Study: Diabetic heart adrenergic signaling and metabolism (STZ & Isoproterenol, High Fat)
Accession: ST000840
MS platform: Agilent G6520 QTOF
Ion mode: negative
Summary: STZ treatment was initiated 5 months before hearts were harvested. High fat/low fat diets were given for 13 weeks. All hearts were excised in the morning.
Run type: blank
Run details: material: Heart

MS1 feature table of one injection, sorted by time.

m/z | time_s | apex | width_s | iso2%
233.002 | 289 | 8.4e2 | 8 | -
200.174 | 289 | 7.8e2 | 8 | -
297.239 | 289 | 5.7e2 | 9 | -
330.974 | 289 | 5.2e2 | 6 | -
226.180 | 290 | 5.5e2 | 11 | -
603.959 | 292 | 5.6e2 | 5 | -
289.060 | 294 | 1.2e3 | 29 | -
263.008 | 294 | 5.6e2 | 29 | -
281.250 | 294 | 5.5e2 | 16 | -
373.063 | 295 | 5.5e2 | 15 | -
330.918 | 296 | 6.1e2 | 14 | -
259.919 | 297 | 5.7e2 | 6 | -
480.971 | 297 | 5.3e2 | 10 | -
226.178 | 298 | 5.2e2 | 13 | -
1010.004 | 300 | 7.7e2 | 81 | -
256.232 | 300 | 7.2e2 | 18 | -
235.001 | 300 | 6.7e2 | 9 | -
152.938 | 300 | 5.5e2 | 11 | -
430.973 | 302 | 5.3e2 | 6 | -
130.993 | 303 | 7.1e2 | 28 | -
176.901 | 303 | 5.4e2 | 11 | -
116.963 | 304 | 1.2e3 | 34 | -
316.881 | 304 | 8.4e2 | 52 | -
195.810 | 304 | 6.7e2 | 42 | -
422.234 | 305 | 8.1e2 | 14 | -
465.128 | 305 | 7.6e2 | 9 | -
280.984 | 305 | 7.5e2 | 33 | -
330.979 | 305 | 6.9e2 | 21 | -
339.185 | 305 | 6.2e2 | 7 | -
180.989 | 307 | 7.1e2 | 21 | -
233.043 | 308 | 8.6e2 | 13 | -
257.923 | 308 | 7.2e2 | 13 | -
283.191 | 308 | 5.3e2 | 21 | -
249.037 | 309 | 5.7e2 | 21 | -
259.924 | 310 | 7.2e2 | 17 | -
185.155 | 311 | 1.1e3 | 15 | -
265.148 | 311 | 9.3e2 | 59 | -
422.228 | 311 | 8.9e2 | 18 | -
380.977 | 311 | 6.5e2 | 36 | -
185.157 | 312 | 7.9e2 | 9 | -
